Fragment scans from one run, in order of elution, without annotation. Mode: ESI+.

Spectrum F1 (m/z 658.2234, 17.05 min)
313.0947 5
311.0971 5
239.0755 43
238.0793 31
237.0787 100
163.0601 8

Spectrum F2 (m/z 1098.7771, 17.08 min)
1080.8431 20
661.4427 100
643.4246 44
633.4205 7
625.5071 3
615.4719 5
592.4454 5

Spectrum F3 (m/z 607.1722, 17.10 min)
385.1153 4
355.0694 3
341.0168 5
311.0974 21
299.0612 13
297.0439 3
281.0504 30
237.0787 53
225.0427 11
223.0266 4
221.0841 8
207.0318 8
181.0706 10
163.0602 100
149.0446 9
147.0652 5

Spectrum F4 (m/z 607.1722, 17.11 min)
590.4952 5
589.5437 67
588.5550 63
579.5198 4
571.5448 7
570.5846 5
565.3387 3
561.5614 4
560.5479 4
551.3859 14
545.5579 4
507.1861 3
385.0709 100
355.0730 4
311.0427 76
280.9976 5
237.0060 94
207.1051 3
162.9965 69
133.0428 6

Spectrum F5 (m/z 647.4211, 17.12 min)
629.5995 8
605.6248 4
591.4184 100
535.3471 12

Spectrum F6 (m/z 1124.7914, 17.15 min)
1106.8083 23
959.9035 4
675.4387 7
662.0020 3
661.3865 100
657.4586 3
643.4125 51
625.4069 6
592.4243 4

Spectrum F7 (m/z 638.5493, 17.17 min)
621.4734 15
620.5428 91
606.6734 10
603.7186 9
602.6993 9
582.5641 6
132.0533 100

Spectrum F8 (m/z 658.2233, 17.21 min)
313.0948 4
311.0974 5
239.0755 43
238.0793 31
237.0787 100
163.0602 7

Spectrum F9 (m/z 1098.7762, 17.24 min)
1098.7677 100
1039.6798 10
1009.4867 5
969.4501 5
969.3904 5
804.5797 5
742.0209 5
592.4972 7
546.3506 5
501.1145 6
481.9685 4
481.9255 4
378.3315 4
292.2235 5
241.9054 4
223.7882 4
198.8649 4
164.1696 4
114.8490 4

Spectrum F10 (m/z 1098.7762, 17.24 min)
1080.8693 33
661.3571 100
647.3813 31
643.3774 43
633.4073 6
629.4341 14
615.4489 6
592.2870 5

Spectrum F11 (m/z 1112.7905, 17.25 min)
1094.8436 40
947.7383 4
929.8654 3
898.8355 6
766.6490 8
679.4605 4
675.4461 32
661.4315 100
657.4042 14
643.3976 48
625.2657 7
592.4666 4

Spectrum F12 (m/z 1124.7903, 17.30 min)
1106.8777 38
1106.2366 3
1088.8340 4
959.8057 4
661.4067 100
647.4222 61
643.4184 52
629.4097 28
625.4303 4
592.3752 6

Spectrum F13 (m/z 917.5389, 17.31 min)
899.5985 92
889.6439 17
639.3477 100
638.4925 5
621.3075 4
551.3078 8

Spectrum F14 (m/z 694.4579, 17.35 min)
677.4872 100
676.6730 93
675.6929 20
658.6430 11
553.5331 16
454.3907 4

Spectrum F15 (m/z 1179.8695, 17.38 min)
1162.8491 7
1161.8594 46
1147.7509 9
1143.9066 5
1103.9231 3
1035.0149 5
962.9442 100
961.8449 19
847.8407 4
835.7110 5

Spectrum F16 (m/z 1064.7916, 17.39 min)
627.4081 24
620.5001 35
609.3944 100
592.5035 54
591.3849 42
581.4017 13
574.4938 11
525.4252 21
507.4145 66
496.3119 31
478.2996 20
468.3168 14
438.3950 26
427.2886 11
410.3991 29
397.2423 27
379.2312 12
314.2068 24
310.2119 16
296.1965 29
201.1229 35
173.1282 20

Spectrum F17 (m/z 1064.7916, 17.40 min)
1046.8068 30
933.8149 4
645.2664 3
627.4269 100
609.4055 41
591.4568 4
558.3831 5

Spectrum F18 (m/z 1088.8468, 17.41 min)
1088.8470 19
1070.9329 100
1052.8889 54

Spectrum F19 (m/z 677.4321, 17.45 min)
659.5406 15
658.7013 5
622.0366 3
621.3764 100
565.3468 8
522.5189 6
471.3447 9
415.1965 4

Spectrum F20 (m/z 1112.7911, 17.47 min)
1095.6542 3
1094.8544 23
898.8959 3
675.5062 5
662.1072 4
661.4081 100
657.4304 4
647.3849 10
643.4684 22
629.4169 8
625.5027 4

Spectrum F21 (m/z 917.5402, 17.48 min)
900.4403 4
899.5268 100
889.5783 11
639.2228 62
551.2225 4

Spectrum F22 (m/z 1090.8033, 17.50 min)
1072.8500 66
1054.8760 21
959.7764 7
941.8437 3
627.3994 100
609.4197 48
591.4438 4
558.3574 5

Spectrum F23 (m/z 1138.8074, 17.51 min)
1120.9238 26
1102.8932 3
675.5375 4
661.4092 100
643.3812 25
625.4337 4

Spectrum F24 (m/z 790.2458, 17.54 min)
772.6208 9
572.4275 6
516.1338 6
433.2497 6
403.7858 6
332.2038 5
332.0457 5
230.2026 6
184.0728 100
135.1144 5
132.1018 30
128.8596 5

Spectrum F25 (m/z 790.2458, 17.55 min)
773.7011 6
772.6806 100
771.6868 23
762.6468 4
758.7390 6
755.4510 24
754.6512 12
741.0809 46
730.6238 3
649.7728 6
633.5015 6
615.5087 4
610.7617 4
519.2191 9
503.0729 43
445.0859 11
429.1437 23
371.1865 11
355.0294 12
341.0405 3
281.0585 14
184.0091 4

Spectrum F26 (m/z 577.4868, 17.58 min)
560.4716 9
559.5414 74
558.5997 37
541.5481 9
531.5375 4
509.4562 4
503.5476 3
367.1623 100
327.2789 10
321.3437 3
313.1612 5
265.1935 14
251.1956 5
247.1335 4
211.1189 14
156.9766 7

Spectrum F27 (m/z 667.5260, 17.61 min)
649.6381 100
648.6472 23
631.6589 7
593.4958 41
543.1931 6
513.5052 65
495.5411 27
457.3527 11
439.3314 11
411.3975 8
410.4318 13
397.3396 25
379.3521 55
365.2903 5
337.2995 8
323.2781 5
303.2445 14
285.2232 17
269.2615 46
267.2390 10
211.0571 11
155.0036 5

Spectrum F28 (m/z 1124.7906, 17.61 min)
1124.8014 100
1061.4357 6
925.6577 7
872.3710 6
827.0775 7
666.6832 6
643.3779 18
618.5146 15
613.2078 6
601.4697 6
600.5075 11
533.4289 13
505.3170 6
352.6552 6
331.1880 5
325.1055 5
296.1913 7
237.8986 9
233.8462 6
201.1230 10
177.0556 5
173.1277 6

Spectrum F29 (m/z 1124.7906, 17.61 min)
1106.8038 28
959.8856 3
661.4120 100
643.4166 46
625.4328 6
592.4397 5

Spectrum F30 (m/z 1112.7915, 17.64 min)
1094.8054 25
947.7830 3
675.4431 18
661.4177 100
657.5467 4
643.4454 43
625.4808 6
592.4308 4

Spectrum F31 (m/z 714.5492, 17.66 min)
696.6434 6
678.6167 5
573.5060 5
555.4944 5
452.3138 5
184.0729 100
168.0779 3
104.1065 19

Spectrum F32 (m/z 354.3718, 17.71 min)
354.3721 100
337.2744 3
336.2798 13
318.2400 3
312.3256 1
311.0717 1
309.2740 1
308.1662 1
299.0842 2
298.1023 11
295.2631 1
284.1761 1
282.3326 1
280.2023 1
271.1396 1
270.1814 1
252.1469 1
242.1813 1
215.2027 1
210.2216 1
202.1309 1
171.0883 1

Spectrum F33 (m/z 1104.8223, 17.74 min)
1086.8918 46
1068.9570 4
1046.9622 26
641.5226 3
627.4965 100
609.3165 21

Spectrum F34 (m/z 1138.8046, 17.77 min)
1138.8131 100
1120.8905 5
1027.9463 4
933.9270 4
887.3037 4
842.6125 4
760.7227 4
717.9910 4
658.1465 4
632.5352 12
625.3608 6
614.5201 5
553.8560 4
547.4464 10
542.9922 4
538.2452 4
450.4411 5
277.8315 4
215.1363 7
214.7726 4
202.2559 3

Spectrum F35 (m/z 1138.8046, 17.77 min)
1120.8887 27
1080.8069 4
973.8503 5
675.4703 28
661.4535 100
657.4246 14
643.4495 44
625.4943 5
592.4536 5

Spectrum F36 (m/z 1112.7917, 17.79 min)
1112.7876 100
857.0182 7
784.6187 7
643.3716 12
625.3647 10
606.5174 15
588.5135 7
521.4319 11
505.4734 7
371.1938 7
367.1694 7
305.8779 6
299.9061 6
254.1833 7
228.7765 5
194.1059 6
142.1148 6
136.9693 7
92.9219 6

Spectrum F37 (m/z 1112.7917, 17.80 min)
1094.8871 22
947.8019 4
929.8334 3
675.5126 11
661.4180 100
657.4911 5
647.4023 17
643.3866 42
629.3994 7
625.4901 6
592.4365 5

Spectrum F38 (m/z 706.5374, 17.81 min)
689.5494 43
688.6896 26
687.6407 9
565.5399 20
184.0379 100

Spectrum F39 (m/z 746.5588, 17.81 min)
728.6215 17
727.6320 6
522.3515 4
186.0277 10
185.0012 29
183.9997 100

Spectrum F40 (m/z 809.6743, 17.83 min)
792.6686 8
791.6736 80
777.6957 5
773.5635 8
765.7437 4
763.6782 3
760.7682 4
751.5860 6
749.6694 4
728.5799 26
707.8162 4
696.6106 100
183.9706 5

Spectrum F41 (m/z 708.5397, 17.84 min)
530.4921 5
528.4758 13
512.4824 6
510.4659 31
498.4664 12
482.4709 17
366.2997 3
348.2891 14
330.2786 4
318.2787 5
294.2787 10
276.2681 86
259.2416 10
252.2318 31
235.2054 4
186.0773 10
185.0767 22
184.0730 100
133.1008 4
109.1008 3
95.0850 4

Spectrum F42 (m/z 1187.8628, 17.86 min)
1170.7430 13
1169.9113 100
1159.1923 11
1151.8987 20
1143.7773 9
1129.8557 9
1124.1445 22
1118.8367 8
1112.0840 9
1061.6681 8
1022.9952 7
1015.5550 11
993.8966 7
979.8874 7
877.6596 7
819.8325 8
789.8088 8
781.3291 8
774.4866 7
770.7251 7
731.6604 7
703.5317 10

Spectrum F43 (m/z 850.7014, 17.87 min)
833.5827 11
832.6755 100
818.7432 5
814.7755 20
808.8031 3
804.9050 5
719.6841 3
696.6929 7
688.6632 5
664.6595 3
656.7120 3

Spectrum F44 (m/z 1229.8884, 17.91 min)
1211.8583 100
1198.6746 7
1197.9161 20
1193.9017 18
1185.9489 17
1175.9003 14
1173.3828 10
1172.2180 7
1169.5746 12
1157.9946 11
1112.7360 14
1084.7390 29
1039.7109 21
943.7902 9
853.3585 11
834.5463 8
833.7196 9
760.5441 12
728.8854 15
657.2538 18
625.3783 13
585.5405 10

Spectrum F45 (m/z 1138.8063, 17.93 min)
1120.7968 24
1080.8748 7
973.8206 5
675.4648 4
661.4467 100
657.5470 4
643.4279 50
625.4587 5
592.3394 4

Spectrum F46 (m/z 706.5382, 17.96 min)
689.5428 51
688.7729 17
184.0065 100

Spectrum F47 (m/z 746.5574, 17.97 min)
728.6638 35
727.6080 4
710.8262 3
688.6599 5
621.5659 6
522.4195 7
484.4116 4
186.0319 12
185.0245 27
183.9988 100

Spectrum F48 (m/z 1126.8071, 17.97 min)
1108.9152 27
675.4277 5
661.4479 100
643.4553 19

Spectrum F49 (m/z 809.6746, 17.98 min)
186.0773 21
185.0766 35
184.0730 100

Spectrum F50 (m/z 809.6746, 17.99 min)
792.5851 10
791.6462 100
777.5901 5
773.6299 13
765.8536 3
763.6285 4
751.4202 10
749.7043 3
728.7058 19
707.6384 15
696.5801 63
681.4660 3
655.5251 3
445.3698 3
306.1871 4
227.1781 3
185.9741 4
185.0661 6
184.0135 23

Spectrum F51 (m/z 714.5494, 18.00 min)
697.6649 4
696.6807 100
695.6963 13
678.6730 9
671.4496 3
573.5579 63
534.5210 6

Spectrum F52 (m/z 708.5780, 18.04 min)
690.6879 13
689.6787 6
567.5882 6
473.4313 3
472.4278 100
454.4413 37
409.4329 3
185.0714 5
184.0707 22

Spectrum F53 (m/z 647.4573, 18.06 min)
629.5574 6
619.4847 17
591.4224 100
563.4578 5
535.3814 15
401.2639 4
395.3123 8
339.2575 16

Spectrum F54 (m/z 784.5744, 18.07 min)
766.7109 14
186.0302 10
184.9962 24
183.9901 100

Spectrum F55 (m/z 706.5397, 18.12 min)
689.5507 91
688.8840 25
687.7555 6
551.5585 4
550.6880 3
429.3569 7
184.0098 100

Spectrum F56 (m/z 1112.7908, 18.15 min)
1112.7876 100
933.1423 6
912.5510 6
643.3812 17
606.5146 20
521.4287 16
512.1848 5
503.4163 6
463.1004 6
461.2794 6
452.4051 7
424.4134 8
392.6858 6
379.2358 6
348.1940 6
314.2154 5
263.0780 6
238.9319 5
173.1286 6
138.0448 6
116.8357 6
100.0396 6

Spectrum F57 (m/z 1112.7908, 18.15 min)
1094.8839 21
947.7925 4
661.4371 100
643.4385 46
625.4431 5
592.4495 5

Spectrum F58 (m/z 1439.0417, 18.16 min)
1264.1089 81
1263.1250 100

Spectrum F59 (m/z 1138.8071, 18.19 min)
1120.8323 23
973.8371 3
675.3912 7
661.3932 100
657.5022 5
643.3839 50
625.4065 5
592.3342 6

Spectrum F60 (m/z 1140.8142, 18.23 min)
1122.8909 42
975.8756 6
957.8820 3
676.5021 5
663.4969 66
662.4672 100
661.4713 42
658.5419 4
645.4596 33
644.4808 51
643.4591 24
627.6110 5
626.5331 7
625.5249 4
593.4930 4

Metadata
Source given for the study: soil microbial community
MS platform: LTQ Orbitrap Velos Pro
Material: arid grassland soil
Time: 10 min after wet-up
Method: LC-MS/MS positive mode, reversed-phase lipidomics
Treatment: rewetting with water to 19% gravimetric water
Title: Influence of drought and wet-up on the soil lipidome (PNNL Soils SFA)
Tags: soil lipidomics, drought, wet-up
